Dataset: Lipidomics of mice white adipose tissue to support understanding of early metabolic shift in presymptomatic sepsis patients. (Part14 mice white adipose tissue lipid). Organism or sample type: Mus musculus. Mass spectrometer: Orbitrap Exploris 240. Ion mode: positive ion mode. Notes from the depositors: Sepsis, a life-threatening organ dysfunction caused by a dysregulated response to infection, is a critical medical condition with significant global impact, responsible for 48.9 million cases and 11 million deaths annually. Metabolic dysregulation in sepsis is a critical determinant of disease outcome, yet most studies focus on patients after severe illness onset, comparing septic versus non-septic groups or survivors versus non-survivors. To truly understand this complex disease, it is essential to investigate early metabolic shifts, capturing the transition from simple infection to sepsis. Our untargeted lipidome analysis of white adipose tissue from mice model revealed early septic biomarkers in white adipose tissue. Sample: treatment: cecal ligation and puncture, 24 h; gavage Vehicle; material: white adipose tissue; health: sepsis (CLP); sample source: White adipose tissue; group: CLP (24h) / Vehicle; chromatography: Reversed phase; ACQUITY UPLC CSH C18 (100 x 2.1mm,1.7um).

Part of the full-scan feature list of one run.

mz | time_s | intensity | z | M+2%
488.433 | 471 | 5.6e5 | - | -
724.529 | 472 | 7.5e5 | 1 | -
445.368 | 473 | 2.1e6 | 1 | -
710.510 | 473 | 4.0e5 | 1 | -
731.261 | 473 | 3.6e5 | - | -
742.282 | 473 | 3.4e5 | 1 | -
680.523 | 473 | 3.6e5 | - | -
892.542 | 473 | 3.6e5 | - | -
593.159 | 473 | 3.0e5 | 1 | -
728.267 | 474 | 1.1e6 | 1 | 45
912.198 | 474 | 4.7e5 | - | -
608.526 | 474 | 4.7e5 | - | -
817.597 | 474 | 3.0e5 | - | -
534.389 | 474 | 3.0e5 | - | -
536.504 | 475 | 7.3e5 | 1 | -
894.276 | 475 | 3.3e5 | 1 | 54
852.232 | 475 | 1.5e6 | 1 | 57
581.497 | 475 | 9.1e5 | - | -
880.261 | 475 | 6.5e5 | 1 | 59
908.295 | 475 | 5.4e5 | 1 | 82
489.430 | 475 | 5.1e5 | - | -
566.457 | 475 | 5.0e5 | 1 | -
913.196 | 475 | 4.5e5 | 1 | -
874.556 | 475 | 3.6e5 | 1 | -
558.486 | 475 | 3.5e5 | - | -
968.258 | 475 | 3.3e5 | 1 | 77
796.577 | 475 | 3.2e5 | - | -
820.585 | 476 | 1.2e6 | 1 | -
882.737 | 476 | 7.3e5 | 1 | -
518.492 | 476 | 6.3e5 | 1 | -
855.231 | 476 | 5.3e5 | 1 | -
602.426 | 476 | 5.3e5 | - | -
816.591 | 476 | 5.1e5 | - | -
826.490 | 476 | 4.7e5 | 1 | -
869.541 | 476 | 3.9e5 | - | -
857.674 | 476 | 3.3e5 | 1 | -
936.525 | 476 | 3.1e5 | - | -
453.366 | 477 | 1.7e6 | 1 | -
411.770 | 477 | 4.9e5 | 2 | -
842.639 | 477 | 3.9e5 | - | -
371.240 | 477 | 3.8e5 | - | -
482.405 | 477 | 3.5e5 | - | -
690.541 | 477 | 3.0e5 | - | -
822.540 | 477 | 2.3e6 | 1 | 23
810.524 | 477 | 8.7e5 | 1 | -
795.573 | 477 | 3.8e5 | 2 | -
763.509 | 477 | 3.7e5 | - | -
468.336 | 478 | 2.6e6 | 1 | 12
580.494 | 478 | 2.3e6 | - | -
881.735 | 478 | 1.2e6 | - | -
803.556 | 478 | 3.9e5 | 2 | -
843.639 | 478 | 3.7e5 | - | -
943.557 | 478 | 3.5e5 | 1 | -
585.449 | 479 | 1.6e6 | 1 | 10
601.422 | 479 | 1.3e6 | - | -
868.539 | 479 | 7.0e5 | - | -
762.502 | 479 | 5.2e5 | - | -
1014.824 | 479 | 3.3e5 | - | -
236.168 | 480 | 2.9e5 | - | -
760.202 | 482 | 4.8e5 | - | -
570.457 | 482 | 3.0e5 | - | -
748.529 | 484 | 4.6e5 | - | -
1165.139 | 484 | 3.1e5 | - | -
793.594 | 485 | 1.8e6 | 1 | -
949.195 | 485 | 1.0e6 | - | -
225.043 | 485 | 5.0e5 | - | -
761.201 | 485 | 3.7e5 | - | -
996.309 | 485 | 3.1e5 | - | -
945.199 | 486 | 3.5e6 | 1 | -
359.028 | 486 | 2.2e6 | - | -
815.215 | 486 | 1.7e6 | 1 | 68
924.174 | 486 | 1.6e6 | - | -
203.086 | 486 | 1.3e6 | - | -
892.232 | 486 | 1.1e6 | 1 | -
860.615 | 486 | 5.2e5 | - | -
357.067 | 486 | 4.5e5 | - | -
911.247 | 486 | 4.3e5 | - | -
231.314 | 486 | 4.2e5 | - | -
766.578 | 486 | 3.8e5 | - | -
227.452 | 486 | 3.7e5 | - | -
938.286 | 486 | 1.4e6 | 1 | 60
971.313 | 486 | 7.4e5 | - | -
308.026 | 486 | 6.9e5 | - | -
430.090 | 486 | 5.0e5 | - | -
628.195 | 486 | 3.7e5 | - | -
227.022 | 486 | 3.4e5 | - | -
299.062 | 487 | 1.8e6 | 1 | -
965.296 | 487 | 1.6e6 | - | -
268.978 | 487 | 1.1e6 | - | -
285.010 | 487 | 9.5e5 | - | -
792.550 | 487 | 4.7e5 | - | -
231.064 | 487 | 4.4e5 | - | -
909.245 | 487 | 4.3e5 | - | -
281.051 | 487 | 3.9e5 | - | -
468.389 | 487 | 3.5e5 | - | -
231.814 | 487 | 3.1e5 | - | -
947.197 | 488 | 3.2e6 | 1 | -
889.232 | 488 | 2.6e6 | - | -
890.234 | 488 | 2.4e6 | - | -
891.232 | 488 | 2.3e6 | - | -
355.070 | 488 | 2.1e6 | - | -
744.176 | 488 | 1.7e6 | 1 | 34
854.247 | 488 | 1.3e6 | 1 | -
653.125 | 488 | 9.2e5 | 1 | 45
833.225 | 488 | 8.9e5 | - | -
356.070 | 488 | 8.7e5 | - | -
231.071 | 488 | 6.7e5 | - | -
445.120 | 488 | 6.1e5 | - | -
360.029 | 488 | 5.4e5 | - | -
361.026 | 488 | 5.3e5 | - | -
941.285 | 488 | 4.6e5 | - | -
223.064 | 488 | 4.3e5 | - | -
231.564 | 488 | 4.1e5 | - | -
297.083 | 488 | 4.0e5 | - | -
231.820 | 488 | 3.6e5 | - | -
975.282 | 488 | 3.5e5 | - | -
248.059 | 488 | 3.4e5 | - | -
969.320 | 488 | 2.9e6 | 1 | -
925.173 | 488 | 1.9e6 | - | -
926.171 | 488 | 1.9e6 | 1 | -
985.331 | 488 | 1.8e6 | 1 | -
951.282 | 488 | 1.7e6 | - | -
879.284 | 488 | 7.8e5 | - | -
429.089 | 488 | 7.8e5 | - | -
906.314 | 488 | 5.4e5 | - | -
231.321 | 488 | 5.1e5 | - | -
231.571 | 488 | 3.9e5 | - | -
372.102 | 488 | 3.0e5 | - | -
839.627 | 488 | 3.0e5 | - | -
743.174 | 489 | 2.2e6 | - | -
834.224 | 489 | 7.9e5 | 1 | -
878.282 | 489 | 6.6e5 | - | -
1024.341 | 489 | 4.5e5 | - | -
892.295 | 489 | 3.8e5 | - | -
304.300 | 490 | 3.6e5 | - | -
780.552 | 490 | 3.2e5 | - | -
396.420 | 491 | 3.7e5 | - | -
812.545 | 491 | 3.2e5 | - | -
797.588 | 492 | 5.7e5 | - | -
906.607 | 492 | 3.0e5 | 1 | -
805.492 | 492 | 2.9e5 | - | -
580.494 | 493 | 9.5e5 | 1 | -
867.247 | 493 | 3.0e5 | 1 | -
835.604 | 493 | 4.4e5 | - | -
894.278 | 494 | 3.5e6 | 1 | 71
857.185 | 494 | 2.2e6 | 1 | 75
873.160 | 494 | 1.9e6 | 1 | 65
796.584 | 494 | 1.1e6 | - | -
850.561 | 494 | 4.3e5 | 1 | -
817.192 | 495 | 1.9e6 | 1 | 68
692.559 | 495 | 7.4e5 | 1 | -
585.449 | 495 | 7.2e5 | 1 | -
601.422 | 495 | 6.7e5 | - | -
745.152 | 495 | 5.1e5 | 1 | 68
866.246 | 495 | 4.1e5 | - | -
702.213 | 495 | 3.6e5 | - | -
879.243 | 495 | 3.8e5 | - | -
912.292 | 496 | 1.3e6 | 1 | -
717.561 | 496 | 3.0e5 | - | -
775.595 | 497 | 3.2e6 | 1 | 12
791.570 | 497 | 7.6e5 | - | -
743.606 | 497 | 6.0e5 | 1 | -
754.474 | 497 | 3.0e5 | - | -
806.567 | 497 | 3.0e6 | 1 | -
818.606 | 497 | 1.3e6 | 1 | 19
822.540 | 497 | 6.8e5 | 1 | -
1164.138 | 497 | 4.9e5 | 1 | 105
832.582 | 497 | 4.5e5 | 1 | -
738.504 | 498 | 9.9e5 | 1 | -
647.458 | 498 | 5.4e5 | 1 | -
747.569 | 499 | 1.2e6 | - | -
788.556 | 499 | 2.2e6 | 1 | 16
792.554 | 499 | 3.6e5 | 1 | -
747.603 | 500 | 6.4e5 | 1 | 18
805.266 | 500 | 4.9e5 | - | -
746.570 | 501 | 3.3e6 | - | -
741.195 | 501 | 6.3e5 | - | -
742.197 | 501 | 5.8e5 | 1 | 32
804.265 | 501 | 5.5e5 | - | -
804.531 | 501 | 5.2e5 | 1 | -
806.263 | 501 | 4.1e5 | 1 | -
371.240 | 501 | 4.0e5 | 1 | -
1222.199 | 501 | 3.1e5 | 1 | 54
776.232 | 501 | 2.1e6 | 1 | 57
1104.170 | 501 | 3.6e5 | 1 | -
821.618 | 502 | 4.1e5 | 1 | -
770.510 | 503 | 1.5e6 | 1 | 12
786.476 | 503 | 4.6e5 | 1 | 35
792.493 | 503 | 3.3e5 | 1 | -
854.462 | 503 | 2.9e5 | 1 | -
224.128 | 504 | 9.4e5 | - | -
967.286 | 504 | 3.0e5 | - | -
910.219 | 505 | 1.0e6 | 1 | 74
546.486 | 505 | 4.3e5 | 1 | -
700.235 | 505 | 1.9e6 | 1 | 46
524.504 | 507 | 8.8e5 | 1 | 11
506.493 | 507 | 7.3e5 | 1 | -
597.593 | 507 | 3.9e5 | 1 | 14
794.599 | 509 | 3.1e5 | - | -
638.270 | 511 | 1.1e6 | 1 | 40
656.525 | 511 | 7.8e5 | 1 | 13
677.454 | 511 | 4.9e5 | 1 | 29
662.572 | 511 | 4.2e5 | 1 | -
684.558 | 511 | 3.2e5 | - | -
766.537 | 512 | 1.9e6 | - | -
661.480 | 512 | 6.3e5 | 1 | 20
1199.940 | 513 | 1.1e6 | 1 | 38
648.557 | 513 | 2.3e6 | 1 | 11
589.483 | 513 | 8.5e5 | 1 | 11
778.538 | 513 | 5.6e5 | 1 | -
792.591 | 514 | 2.3e6 | 1 | -
772.585 | 515 | 2.4e6 | 1 | 14
814.559 | 515 | 1.9e6 | 1 | 14
764.520 | 515 | 1.4e6 | 1 | -
718.574 | 515 | 9.5e5 | - | -
838.559 | 515 | 9.5e5 | 1 | 16
815.627 | 515 | 3.3e5 | 1 | -
848.472 | 515 | 3.0e5 | 1 | -
826.490 | 515 | 3.6e5 | 1 | -
719.578 | 517 | 4.0e5 | - | -
774.544 | 517 | 3.4e6 | 1 | 15
596.169 | 518 | 4.2e5 | 1 | 36
573.449 | 518 | 2.9e5 | 1 | -
779.615 | 519 | 3.2e5 | 1 | -
822.601 | 521 | 3.1e5 | 1 | 21
279.232 | 522 | 5.8e5 | 1 | -
724.528 | 524 | 4.2e5 | 1 | -
742.575 | 525 | 3.2e6 | 1 | -
954.154 | 525 | 1.2e6 | 1 | 85
1010.216 | 525 | 5.2e5 | 1 | 90
982.185 | 527 | 4.4e5 | 1 | 80
700.235 | 527 | 1.4e6 | 1 | 44
852.233 | 528 | 3.2e5 | 1 | 60
750.543 | 529 | 6.4e5 | 1 | -
711.567 | 533 | 4.7e5 | 1 | -
794.567 | 536 | 3.7e5 | 1 | -
594.509 | 537 | 4.0e5 | - | -
675.518 | 537 | 3.6e5 | - | -
673.552 | 539 | 4.3e5 | - | -
674.514 | 540 | 9.8e5 | - | -
688.588 | 541 | 2.1e6 | 1 | 13
1160.232 | 541 | 9.1e5 | 1 | 109
337.274 | 541 | 3.4e5 | - | -
615.498 | 542 | 2.4e6 | 1 | 11
1104.170 | 542 | 1.8e6 | 1 | 101
659.537 | 542 | 6.5e5 | - | -
1132.200 | 542 | 3.6e5 | - | -
335.258 | 542 | 3.4e5 | 1 | -
699.451 | 542 | 3.3e5 | 1 | -
646.541 | 543 | 9.2e5 | 1 | -
658.539 | 543 | 7.2e5 | - | -
1133.202 | 543 | 4.4e5 | 1 | 73
704.563 | 543 | 4.2e5 | 1 | -
203.081 | 543 | 2.9e5 | - | -
797.618 | 543 | 1.0e6 | - | -
676.532 | 543 | 4.1e5 | - | -
597.488 | 543 | 4.0e5 | 1 | -
203.086 | 543 | 3.8e5 | - | -
656.525 | 544 | 1.5e6 | 1 | -
768.493 | 544 | 5.3e5 | 1 | -
681.488 | 544 | 4.5e5 | 1 | -
808.480 | 544 | 4.2e5 | - | -
746.509 | 544 | 2.9e6 | 1 | -
798.599 | 544 | 2.8e6 | 1 | 14
202.078 | 544 | 2.1e6 | - | -
1448.048 | 544 | 1.3e6 | 1 | 41
661.481 | 544 | 1.2e6 | 1 | 18
762.476 | 544 | 8.5e5 | 1 | -
684.557 | 544 | 5.1e5 | - | -
830.462 | 544 | 5.0e5 | 1 | -
677.455 | 545 | 8.3e5 | 1 | 20
371.240 | 545 | 5.8e5 | - | -
820.623 | 545 | 3.9e5 | 1 | -
832.583 | 546 | 7.9e5 | 1 | -
893.211 | 546 | 6.9e5 | - | -
753.586 | 547 | 2.7e6 | 1 | 11
769.555 | 547 | 4.5e5 | 1 | -
766.573 | 548 | 1.3e6 | 1 | -
910.222 | 548 | 3.3e5 | - | -
856.583 | 548 | 1.9e6 | 1 | 14
1044.203 | 548 | 1.1e6 | 1 | 99
928.248 | 548 | 1.1e6 | 1 | 29
891.212 | 548 | 1.0e6 | - | -
892.213 | 548 | 9.8e5 | - | -
982.312 | 548 | 6.4e5 | 1 | 75
714.250 | 548 | 5.2e5 | 1 | 42
894.211 | 548 | 4.7e5 | 1 | -
872.557 | 548 | 4.4e5 | 1 | 34
837.614 | 550 | 1.1e6 | - | -
954.281 | 550 | 4.6e5 | 1 | 74
792.552 | 552 | 5.7e5 | - | -
754.539 | 552 | 1.4e6 | 1 | -
860.616 | 554 | 6.3e5 | 1 | -
772.525 | 556 | 1.3e6 | 1 | 15
768.551 | 556 | 6.2e5 | - | -
818.523 | 557 | 5.3e5 | - | -
490.425 | 558 | 1.5e6 | 1 | -
594.243 | 558 | 5.3e5 | 1 | 32
637.480 | 559 | 3.1e6 | 1 | 10
653.454 | 559 | 2.3e6 | - | -
546.488 | 559 | 1.1e6 | 1 | 12
518.457 | 559 | 9.7e5 | 1 | -
473.399 | 559 | 7.6e5 | 1 | -
532.473 | 559 | 5.7e5 | 1 | -
792.591 | 559 | 4.5e5 | 1 | -
770.605 | 560 | 3.0e6 | 1 | -
674.573 | 560 | 6.3e5 | 1 | -
838.620 | 560 | 2.9e5 | - | -
840.575 | 561 | 1.8e6 | 1 | 15
660.557 | 561 | 1.6e6 | 1 | 11
654.457 | 561 | 9.8e5 | 1 | -
772.615 | 563 | 3.0e5 | - | -
657.508 | 564 | 4.3e5 | 1 | 23
1222.848 | 564 | 3.9e5 | 1 | 38
1236.855 | 564 | 3.6e5 | 1 | 25
1199.772 | 564 | 3.1e5 | 1 | 31
1194.818 | 564 | 1.1e6 | 1 | 34
1215.747 | 564 | 8.2e5 | 1 | 40
1250.882 | 564 | 3.0e5 | 1 | 43
659.611 | 566 | 3.0e5 | 1 | -
561.449 | 567 | 7.7e5 | 1 | -
556.494 | 567 | 4.0e5 | - | -
586.523 | 567 | 3.1e5 | - | -
577.423 | 568 | 5.7e5 | 1 | 15
776.559 | 568 | 4.7e5 | 1 | -
837.218 | 568 | 3.0e5 | - | -
792.552 | 569 | 3.2e5 | - | -
834.219 | 571 | 7.3e5 | 1 | 75
1104.171 | 572 | 7.7e5 | 1 | -
724.589 | 572 | 7.3e5 | 1 | 28
722.508 | 572 | 5.5e5 | 1 | -
704.474 | 573 | 1.7e6 | 1 | 12
798.542 | 573 | 1.6e6 | - | -
706.573 | 573 | 4.8e5 | 1 | -
710.573 | 574 | 1.8e6 | 1 | 18
954.283 | 574 | 7.5e5 | - | -
850.555 | 574 | 3.9e5 | - | -
432.280 | 574 | 3.0e5 | - | -
687.496 | 574 | 3.6e6 | 1 | 15
875.344 | 574 | 9.1e5 | 1 | -
860.327 | 574 | 8.2e5 | - | -
1106.170 | 574 | 7.9e5 | 1 | -
801.160 | 574 | 4.5e5 | - | -
893.212 | 574 | 4.2e5 | - | -
919.559 | 574 | 3.8e5 | 1 | -
703.470 | 575 | 3.1e6 | - | -
203.086 | 575 | 6.5e5 | - | -
741.193 | 575 | 5.2e5 | 1 | 64
862.328 | 575 | 4.5e5 | 1 | 36
839.211 | 575 | 3.4e5 | 1 | 69
772.075 | 575 | 3.3e5 | - | -
783.067 | 575 | 3.1e5 | - | -
866.267 | 575 | 2.9e5 | - | -
846.311 | 576 | 2.5e6 | 1 | 68
730.539 | 576 | 1.7e6 | 1 | -
798.598 | 576 | 8.9e5 | - | -
799.546 | 576 | 7.5e5 | - | -
955.283 | 576 | 6.0e5 | - | -
779.560 | 576 | 3.1e5 | 2 | -
926.251 | 576 | 1.9e6 | 1 | 84
874.343 | 576 | 9.5e5 | - | -
844.537 | 576 | 8.3e5 | - | -
861.328 | 576 | 4.0e5 | - | -
864.265 | 576 | 3.9e5 | - | -
299.062 | 576 | 3.7e5 | - | -
399.770 | 576 | 3.4e5 | - | -
818.639 | 576 | 3.4e5 | - | -
851.559 | 576 | 3.0e5 | - | -
983.312 | 577 | 8.2e5 | 1 | 46
982.311 | 577 | 7.6e5 | - | -
891.210 | 577 | 5.3e5 | 1 | -
761.516 | 577 | 5.1e5 | - | -
859.305 | 577 | 4.2e5 | - | -
912.527 | 577 | 4.2e5 | - | -
819.178 | 577 | 3.5e5 | - | -
865.266 | 577 | 3.5e5 | - | -
944.540 | 577 | 3.2e5 | - | -
833.673 | 577 | 3.1e5 | - | -
916.547 | 577 | 3.0e5 | 1 | -
780.592 | 578 | 6.4e5 | 1 | -
956.281 | 578 | 5.6e5 | 1 | -
799.602 | 578 | 4.5e5 | 1 | -
802.162 | 578 | 3.6e5 | - | -
969.298 | 578 | 3.1e5 | 1 | -
845.540 | 578 | 4.3e5 | - | -
898.183 | 579 | 1.3e6 | - | -
752.560 | 579 | 6.4e5 | - | -
620.526 | 579 | 5.0e5 | 1 | -
690.263 | 579 | 3.1e5 | - | -
922.217 | 579 | 8.8e5 | 1 | 61
762.548 | 579 | 5.4e5 | 1 | -
783.637 | 580 | 9.8e5 | 1 | -
1000.269 | 580 | 4.8e5 | - | -
1044.202 | 581 | 4.7e5 | 1 | 92
1001.270 | 582 | 4.2e5 | 1 | 59
596.573 | 585 | 8.0e5 | - | -
658.540 | 585 | 7.4e5 | 1 | -
576.475 | 585 | 2.6e6 | 1 | 11
597.596 | 585 | 9.2e5 | 1 | -
862.635 | 585 | 4.8e5 | 1 | -
